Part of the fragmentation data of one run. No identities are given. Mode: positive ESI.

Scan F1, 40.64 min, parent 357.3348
LARGE (> 50 %): 339.195. MEDIUM (10–50 %): 297.194 / 299.114 / 340.285. SMALL (≤ 10 %): 108.118 / 115.018 / 135.092 / 137.040 / 203.105 / 247.058 / 255.193 / 261.023 / 265.198 / 273.122 / 283.280 / 289.263 / 298.189 / 306.358 / 315.229 / 319.717 / 321.222 / 329.390.

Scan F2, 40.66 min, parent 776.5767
LARGE (> 50 %): 183.990. MEDIUM (10–50 %): 591.626 / 758.653. SMALL (≤ 10 %): 577.597 / 614.563 / 759.670.

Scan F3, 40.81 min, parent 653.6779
LARGE (> 50 %): 327.345. MEDIUM (10–50 %): 326.370 / 328.314 / 569.163 / 593.498 / 597.237 / 635.497 / 636.572. SMALL (≤ 10 %): 142.956 / 262.156 / 425.267 / 447.299 / 491.560 / 501.399 / 540.615 / 549.390 / 571.360 / 594.649 / 595.996 / 598.476 / 609.550 / 624.175.

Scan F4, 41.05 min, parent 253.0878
LARGE (> 50 %): 194.989 / 211.001 / 235.167. MEDIUM (10–50 %): 59.090 / 192.973 / 196.137 / 236.219. SMALL (≤ 10 %): 123.049 / 137.051 / 138.139 / 151.060 / 155.116 / 165.168 / 168.979 / 175.050 / 177.048 / 179.113 / 181.122 / 197.023 / 207.154 / 209.119 / 217.154.

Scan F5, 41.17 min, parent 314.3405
LARGE (> 50 %): 296.312. SMALL (≤ 10 %): 297.243.

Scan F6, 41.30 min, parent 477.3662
LARGE (> 50 %): 459.433. MEDIUM (10–50 %): 417.368 / 419.375 / 441.340 / 460.330. SMALL (≤ 10 %): 151.130 / 329.232 / 335.092 / 337.273 / 383.276 / 393.267 / 403.453 / 418.453 / 420.301 / 421.324 / 431.410 / 433.048 / 436.213 / 445.401 / 458.435 / 461.460 / 467.819.

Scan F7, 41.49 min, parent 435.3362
LARGE (> 50 %): 417.416. MEDIUM (10–50 %): 85.040 / 86.085 / 127.000 / 140.993 / 142.039 / 171.115 / 276.123 / 277.230 / 289.284 / 290.176 / 291.152 / 294.188 / 295.234 / 308.212 / 323.127 / 375.427 / 377.445 / 393.288 / 416.743 / 418.371. SMALL (≤ 10 %): 128.022.

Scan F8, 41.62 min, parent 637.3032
LARGE (> 50 %): 581.242. MEDIUM (10–50 %): 184.073 / 525.179 / 637.305. SMALL (≤ 10 %): 185.077 / 393.086.

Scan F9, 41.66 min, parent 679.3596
LARGE (> 50 %): 619.591 / 661.644 / 662.527. MEDIUM (10–50 %): 184.117 / 379.312 / 594.402 / 618.924 / 621.430 / 623.469 / 643.865 / 649.061 / 657.118 / 660.768. SMALL (≤ 10 %): 263.179 / 490.432 / 547.485 / 585.630 / 589.582 / 591.575 / 625.945 / 660.037 / 671.290.

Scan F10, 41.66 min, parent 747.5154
LARGE (> 50 %): 184.073. MEDIUM (10–50 %): 185.076. SMALL (≤ 10 %): 108.051 / 122.877 / 128.954 / 131.086 / 349.668 / 357.363 / 383.264 / 384.261 / 397.326 / 446.094 / 463.219 / 465.232 / 506.616 / 559.825 / 596.529 / 623.497 / 625.278 / 675.470.

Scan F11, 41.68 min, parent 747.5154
LARGE (> 50 %): 184.003 / 339.294 / 364.251 / 365.339 / 606.634 / 729.632. MEDIUM (10–50 %): 311.346 / 383.353 / 384.267 / 391.311 / 463.283 / 562.522 / 615.441 / 623.640 / 642.128 / 649.495 / 662.599 / 673.593 / 687.765 / 689.606 / 704.520 / 730.535.

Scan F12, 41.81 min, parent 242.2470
LARGE (> 50 %): 224.090 / 225.190. MEDIUM (10–50 %): 88.021 / 156.064 / 169.078 / 171.170 / 173.062 / 182.139 / 185.033 / 196.216 / 197.106 / 206.184. SMALL (≤ 10 %): 110.984 / 116.014 / 125.016 / 141.991 / 167.015 / 172.215 / 183.219 / 199.097 / 200.172 / 207.266.

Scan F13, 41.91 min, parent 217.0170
LARGE (> 50 %): 157.023. MEDIUM (10–50 %): 111.104 / 155.052 / 161.062 / 173.070 / 175.966 / 199.050. SMALL (≤ 10 %): 82.996 / 115.115 / 119.052 / 129.019 / 135.068 / 158.194 / 174.006 / 175.049 / 189.069 / 198.215.

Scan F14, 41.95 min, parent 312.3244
LARGE (> 50 %): 294.260 / 295.318. MEDIUM (10–50 %): 81.077 / 83.037 / 95.106 / 122.838 / 238.202 / 252.181 / 253.163 / 255.156 / 268.247 / 270.225 / 276.271. SMALL (≤ 10 %): 97.073 / 137.166 / 165.205 / 237.262 / 254.122 / 258.295 / 266.287 / 271.118 / 285.275.

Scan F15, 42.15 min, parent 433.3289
LARGE (> 50 %): 127.037 / 141.057 / 275.108 / 289.092. MEDIUM (10–50 %): 85.071 / 99.056 / 149.003 / 293.180 / 307.185. SMALL (≤ 10 %): 167.030 / 321.019 / 415.402.

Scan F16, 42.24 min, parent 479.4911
LARGE (> 50 %): 139.993 / 479.486. MEDIUM (10–50 %): 405.499 / 434.338 / 461.353 / 462.409. SMALL (≤ 10 %): 141.031 / 419.443 / 421.327 / 423.409 / 433.391.

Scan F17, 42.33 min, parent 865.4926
LARGE (> 50 %): 509.254. MEDIUM (10–50 %): 463.253 / 510.263. SMALL (≤ 10 %): 464.278 / 527.227 / 847.528 / 848.554.

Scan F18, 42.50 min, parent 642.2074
LARGE (> 50 %): 355.148 / 371.123 / 593.137. MEDIUM (10–50 %): 223.093 / 445.182 / 557.352 / 607.251 / 623.645 / 624.588 / 625.593. SMALL (≤ 10 %): 207.042 / 237.869 / 297.144 / 328.409 / 369.244 / 373.297 / 429.212 / 577.265 / 582.489 / 583.699 / 584.662 / 600.397.

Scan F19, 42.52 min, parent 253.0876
LARGE (> 50 %): 195.117 / 211.042 / 235.191. MEDIUM (10–50 %): 59.050 / 192.929 / 207.142 / 236.194. SMALL (≤ 10 %): 97.100 / 109.089 / 137.096 / 138.173 / 139.138 / 151.077 / 169.142 / 175.083 / 177.088 / 178.207 / 179.170 / 191.242 / 194.074 / 197.124 / 209.044.

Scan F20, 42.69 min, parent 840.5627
LARGE (> 50 %): 655.619. MEDIUM (10–50 %): 437.355 / 463.225 / 485.241 / 511.378 / 633.740 / 739.555 / 753.758 / 781.588 / 782.664 / 822.634 / 823.690. SMALL (≤ 10 %): 183.977 / 198.994 / 482.463 / 510.408 / 622.344 / 755.708 / 766.609 / 779.706 / 796.051 / 804.727.

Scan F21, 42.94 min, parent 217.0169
LARGE (> 50 %): 155.121 / 157.069 / 199.176. MEDIUM (10–50 %): 158.049 / 161.180 / 173.190 / 175.090 / 176.002. SMALL (≤ 10 %): 94.958 / 111.097 / 114.100 / 118.986 / 129.032 / 144.963 / 147.148 / 149.176 / 159.061 / 171.125 / 187.066 / 189.218 / 200.056.

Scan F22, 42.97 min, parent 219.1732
LARGE (> 50 %): 149.145 / 201.142. MEDIUM (10–50 %): 123.136 / 140.966 / 145.176 / 159.058 / 161.048 / 171.112 / 173.207 / 177.204 / 178.120 / 202.191 / 203.114. SMALL (≤ 10 %): 83.077 / 107.097 / 113.149 / 121.110 / 137.171 / 175.175 / 187.121 / 204.186 / 210.808.

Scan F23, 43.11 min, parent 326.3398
LARGE (> 50 %): 250.991 / 308.359. MEDIUM (10–50 %): 266.172 / 267.067 / 284.232 / 309.267. SMALL (≤ 10 %): 109.065 / 137.091 / 165.206 / 169.188 / 177.017 / 183.223 / 237.210 / 238.248 / 240.161 / 245.092 / 254.311 / 268.169 / 285.256 / 294.264 / 298.342 / 317.226.

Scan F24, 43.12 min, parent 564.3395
LARGE (> 50 %): 219.174. MEDIUM (10–50 %): 260.164 / 346.175. SMALL (≤ 10 %): 133.086.

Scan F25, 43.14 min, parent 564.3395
LARGE (> 50 %): 346.177. MEDIUM (10–50 %): 260.178 / 547.400. SMALL (≤ 10 %): 219.096 / 504.473 / 545.661 / 546.460.

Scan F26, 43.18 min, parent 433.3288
LARGE (> 50 %): 127.052 / 141.054 / 275.099 / 289.108. MEDIUM (10–50 %): 85.064 / 99.049 / 148.987 / 293.171 / 307.183. SMALL (≤ 10 %): 195.090 / 287.692 / 321.059 / 323.025 / 415.421 / 416.406.

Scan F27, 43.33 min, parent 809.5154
LARGE (> 50 %): 184.073. MEDIUM (10–50 %): 167.979 / 185.076. SMALL (≤ 10 %): 117.138 / 137.093 / 184.221 / 185.989 / 192.210 / 261.098 / 270.190 / 337.047 / 339.288 / 339.820 / 418.890 / 505.552 / 608.626 / 624.503 / 626.514 / 767.473 / 790.656.

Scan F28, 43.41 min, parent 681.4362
LARGE (> 50 %): 623.597 / 645.444 / 663.632 / 664.574. MEDIUM (10–50 %): 184.083 / 377.361 / 511.558 / 535.854 / 557.590 / 561.651 / 571.432 / 583.738 / 596.332 / 605.479 / 607.613 / 618.477 / 621.628 / 627.128 / 637.844 / 638.648 / 651.554 / 662.740.

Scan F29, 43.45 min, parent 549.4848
LARGE (> 50 %): 549.491. MEDIUM (10–50 %): 219.110 / 237.136 / 239.163 / 531.516. SMALL (≤ 10 %): 121.061 / 123.077 / 135.001 / 137.038 / 149.004 / 221.193 / 238.174 / 293.223 / 313.310 / 467.361 / 475.541 / 489.456 / 491.293 / 493.324 / 530.899 / 532.515 / 540.838.

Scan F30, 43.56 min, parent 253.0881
LARGE (> 50 %): 192.961 / 194.986 / 210.967 / 235.150. MEDIUM (10–50 %): 59.011 / 151.113 / 178.120 / 196.233 / 217.248 / 236.140. SMALL (≤ 10 %): 124.045 / 128.911 / 138.111 / 139.116 / 165.032 / 168.974 / 177.075 / 179.078 / 191.160 / 194.050 / 207.082 / 225.153.

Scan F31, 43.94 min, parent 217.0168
LARGE (> 50 %): 157.009 / 173.081 / 199.044. MEDIUM (10–50 %): 155.064 / 158.070 / 175.981. SMALL (≤ 10 %): 99.084 / 111.029 / 114.035 / 114.981 / 129.045 / 132.999 / 147.158 / 149.026 / 156.052 / 159.086 / 171.008 / 174.043 / 175.122 / 197.987 / 200.094 / 201.100.

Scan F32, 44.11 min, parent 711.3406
LARGE (> 50 %): 694.347. MEDIUM (10–50 %): 693.709. SMALL (≤ 10 %): 337.290 / 575.599 / 613.552 / 692.673.

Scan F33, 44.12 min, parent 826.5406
LARGE (> 50 %): 184.073. MEDIUM (10–50 %): 167.979 / 222.013 / 605.535. SMALL (≤ 10 %): 122.983 / 124.036 / 124.937 / 164.922 / 176.788 / 267.295 / 267.977 / 365.207 / 416.850 / 441.241 / 458.349 / 787.377.

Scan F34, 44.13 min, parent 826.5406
LARGE (> 50 %): 627.542. MEDIUM (10–50 %): 641.576 / 725.520 / 741.543 / 767.686 / 792.699 / 808.531 / 809.696. SMALL (≤ 10 %): 184.013 / 221.940 / 341.353 / 470.228 / 488.253 / 544.295 / 606.313 / 672.553 / 681.560 / 739.599 / 752.394 / 755.227 / 766.441 / 782.290.

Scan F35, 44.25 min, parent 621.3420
LARGE (> 50 %): 239.083 / 415.179 / 621.348. MEDIUM (10–50 %): 161.096 / 173.036 / 223.052 / 225.067 / 229.099 / 279.114 / 281.130 / 337.192 / 433.153. SMALL (≤ 10 %): 147.117 / 149.036 / 207.057 / 215.143 / 271.206 / 275.060 / 295.145 / 351.207 / 453.122 / 509.184.

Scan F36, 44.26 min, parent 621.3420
LARGE (> 50 %): 415.217 / 565.312. MEDIUM (10–50 %): 224.984 / 239.036 / 335.144 / 337.196 / 416.205 / 509.233. SMALL (≤ 10 %): 161.016 / 172.970 / 229.024 / 241.241 / 271.166 / 279.155 / 281.114 / 285.150 / 295.167 / 351.209 / 433.246 / 453.241 / 566.344 / 603.559.

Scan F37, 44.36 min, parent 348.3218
LARGE (> 50 %): 330.340. MEDIUM (10–50 %): 229.047 / 263.255 / 288.169 / 290.165 / 304.347 / 320.102 / 331.277 / 338.839 / 340.067. SMALL (≤ 10 %): 124.133 / 132.921 / 137.066 / 220.968 / 223.144 / 230.141 / 232.131 / 234.221 / 243.151 / 306.256 / 307.176 / 322.772.

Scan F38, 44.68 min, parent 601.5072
LARGE (> 50 %): 313.276 / 314.261 / 315.266. MEDIUM (10–50 %): 583.557. SMALL (≤ 10 %): 203.175 / 204.148 / 269.210 / 270.211 / 271.203 / 318.254 / 319.243 / 368.337 / 584.483.

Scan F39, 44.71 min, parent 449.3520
LARGE (> 50 %): 141.031 / 142.063 / 290.171 / 291.171 / 308.220 / 309.217 / 431.482. MEDIUM (10–50 %): 85.030 / 86.091 / 99.034 / 100.104 / 143.087 / 148.972 / 151.065 / 289.108 / 307.234 / 389.399 / 391.471 / 413.486. SMALL (≤ 10 %): 167.046 / 430.792 / 432.447.

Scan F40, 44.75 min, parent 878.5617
LARGE (> 50 %): 286.990. MEDIUM (10–50 %): 184.073 / 818.490. SMALL (≤ 10 %): 144.948 / 202.819 / 270.208 / 272.916 / 275.329 / 305.007 / 369.326 / 583.107 / 605.525 / 666.695 / 751.773.

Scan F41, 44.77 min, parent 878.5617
LARGE (> 50 %): 286.906. MEDIUM (10–50 %): 860.663. SMALL (≤ 10 %): 304.963 / 536.635 / 577.641 / 599.344 / 605.606 / 615.646 / 623.408 / 650.745 / 698.676 / 717.392 / 771.130 / 788.792 / 790.411 / 791.559 / 794.220 / 808.479 / 817.243 / 818.765 / 819.711 / 861.559.

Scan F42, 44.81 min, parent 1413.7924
LARGE (> 50 %): 1266.734 / 1413.791. MEDIUM (10–50 %): 550.173 / 696.231 / 697.235 / 901.603 / 1267.734. SMALL (≤ 10 %): 388.121 / 534.179 / 551.177 / 552.188 / 553.193 / 698.237 / 738.547 / 739.551 / 885.608 / 900.600 / 902.606 / 1047.662 / 1250.741 / 1251.744 / 1265.736.

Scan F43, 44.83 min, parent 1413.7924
LARGE (> 50 %): 1413.795. SMALL (≤ 10 %): 696.324 / 697.285 / 901.727 / 1266.848 / 1267.910 / 1268.831.

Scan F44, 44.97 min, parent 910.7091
LARGE (> 50 %): 650.562. MEDIUM (10–50 %): 339.356 / 431.135 / 463.226 / 579.523 / 622.576 / 651.741 / 700.653 / 711.708 / 764.331 / 766.580 / 822.704 / 823.725 / 825.713 / 826.650 / 850.921 / 874.822 / 882.609 / 892.783 / 893.740 / 895.456 / 904.706.

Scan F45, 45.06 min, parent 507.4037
LARGE (> 50 %): 489.404. MEDIUM (10–50 %): 447.234 / 449.711 / 490.518. SMALL (≤ 10 %): 225.030 / 252.857 / 328.317 / 331.307 / 389.263 / 409.407 / 435.462 / 448.308 / 451.169 / 461.326 / 471.435 / 475.448 / 477.072 / 498.976.

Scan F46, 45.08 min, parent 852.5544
LARGE (> 50 %): 406.469 / 765.523 / 834.763. MEDIUM (10–50 %): 183.914 / 653.611 / 667.575 / 792.651 / 835.697 / 843.689. SMALL (≤ 10 %): 469.414 / 509.163 / 568.550 / 693.355 / 701.685 / 717.438 / 766.542 / 767.477 / 775.552 / 776.892 / 793.717 / 808.631 / 809.864.

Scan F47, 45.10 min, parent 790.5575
LARGE (> 50 %): 605.631. MEDIUM (10–50 %): 435.401 / 772.713. SMALL (≤ 10 %): 183.977 / 649.701 / 731.619 / 747.706 / 773.553.

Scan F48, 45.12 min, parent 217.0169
LARGE (> 50 %): 157.057. MEDIUM (10–50 %): 154.996 / 173.034 / 175.948 / 199.093. SMALL (≤ 10 %): 109.101 / 110.963 / 115.085 / 128.985 / 132.994 / 139.174 / 147.071 / 157.950 / 159.996 / 161.010 / 171.111 / 172.102 / 185.209 / 198.101 / 199.987.

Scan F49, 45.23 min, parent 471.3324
LARGE (> 50 %): 471.334. MEDIUM (10–50 %): 329.172 / 330.175. SMALL (≤ 10 %): 171.005 / 172.008 / 189.016 / 331.178.

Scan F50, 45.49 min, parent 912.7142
LARGE (> 50 %): 792.673 / 825.675 / 827.655 / 854.589 / 894.561 / 895.666. MEDIUM (10–50 %): 286.981 / 470.228 / 652.651 / 653.953 / 700.619 / 702.647 / 769.677 / 774.682 / 793.524 / 828.456 / 831.806 / 849.672 / 852.459 / 853.584 / 858.988 / 869.236.

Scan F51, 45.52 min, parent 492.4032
LARGE (> 50 %): 447.376. MEDIUM (10–50 %): 474.468. SMALL (≤ 10 %): 446.417 / 475.533.

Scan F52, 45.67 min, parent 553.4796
LARGE (> 50 %): 481.480. MEDIUM (10–50 %): 463.464 / 535.516. SMALL (≤ 10 %): 409.404 / 427.459 / 536.511.

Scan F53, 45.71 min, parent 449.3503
LARGE (> 50 %): 141.043 / 142.029 / 290.081 / 291.104 / 309.141. MEDIUM (10–50 %): 85.015 / 86.023 / 99.104 / 100.015 / 143.099 / 288.997 / 308.130 / 431.381. SMALL (≤ 10 %): 148.983 / 149.982 / 150.958 / 307.177 / 389.259 / 407.437 / 413.483 / 430.427 / 432.427.

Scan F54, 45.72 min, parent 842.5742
LARGE (> 50 %): 657.768 / 824.708. MEDIUM (10–50 %): 393.194 / 485.310 / 487.313 / 500.542 / 518.441 / 599.529 / 600.616 / 664.625 / 680.758 / 683.452 / 700.674 / 723.707 / 724.790 / 757.564 / 762.359 / 782.892 / 783.696 / 784.690 / 786.514 / 825.648.

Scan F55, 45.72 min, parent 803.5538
LARGE (> 50 %): 219.174 / 220.177. MEDIUM (10–50 %): 184.073 / 221.180.

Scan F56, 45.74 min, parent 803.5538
LARGE (> 50 %): 219.139 / 220.111. MEDIUM (10–50 %): 221.083 / 785.888 / 786.567. SMALL (≤ 10 %): 203.066 / 204.071 / 561.270 / 562.331 / 729.588 / 730.485 / 784.833.

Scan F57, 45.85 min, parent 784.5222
LARGE (> 50 %): 184.073. MEDIUM (10–50 %): 219.174. SMALL (≤ 10 %): 119.085 / 120.966 / 125.000 / 146.982 / 163.112 / 203.142 / 204.146 / 220.177 / 228.204 / 260.163 / 313.273 / 325.272 / 326.277 / 339.287 / 340.293 / 437.336 / 599.501.

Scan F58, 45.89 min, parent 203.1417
LARGE (> 50 %): 161.170 / 175.129 / 185.157. MEDIUM (10–50 %): 95.018 / 121.127 / 133.028 / 143.042 / 144.892 / 147.104 / 157.013 / 158.940 / 175.789 / 185.972. SMALL (≤ 10 %): 97.117 / 98.115 / 108.991 / 110.996 / 119.162 / 161.986 / 169.020 / 173.083 / 193.046.

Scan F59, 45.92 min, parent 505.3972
LARGE (> 50 %): 487.440. MEDIUM (10–50 %): 347.374 / 393.760 / 417.437 / 445.482 / 446.436 / 449.779 / 469.506 / 488.177 / 496.784. SMALL (≤ 10 %): 181.130 / 199.004 / 233.275 / 283.182 / 309.338 / 319.222 / 351.362 / 378.456 / 389.482 / 407.284 / 429.407 / 447.317.

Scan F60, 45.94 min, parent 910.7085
LARGE (> 50 %): 648.613 / 649.586 / 650.565 / 692.356. MEDIUM (10–50 %): 283.014 / 285.013 / 472.264 / 474.129 / 475.150 / 647.644 / 691.508 / 693.383 / 791.560 / 850.521 / 851.735 / 892.611 / 893.644. SMALL (≤ 10 %): 284.048 / 473.043 / 626.745 / 651.535 / 668.729.

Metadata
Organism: Homo sapiens
Mass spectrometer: LTQ Orbitrap Velos
Material: Calu-3 2B4 cells
Time: 18 hours
Method: lipidomics, positive mode
Treatment: MERS-CoV delta16 mutant infection
Dataset: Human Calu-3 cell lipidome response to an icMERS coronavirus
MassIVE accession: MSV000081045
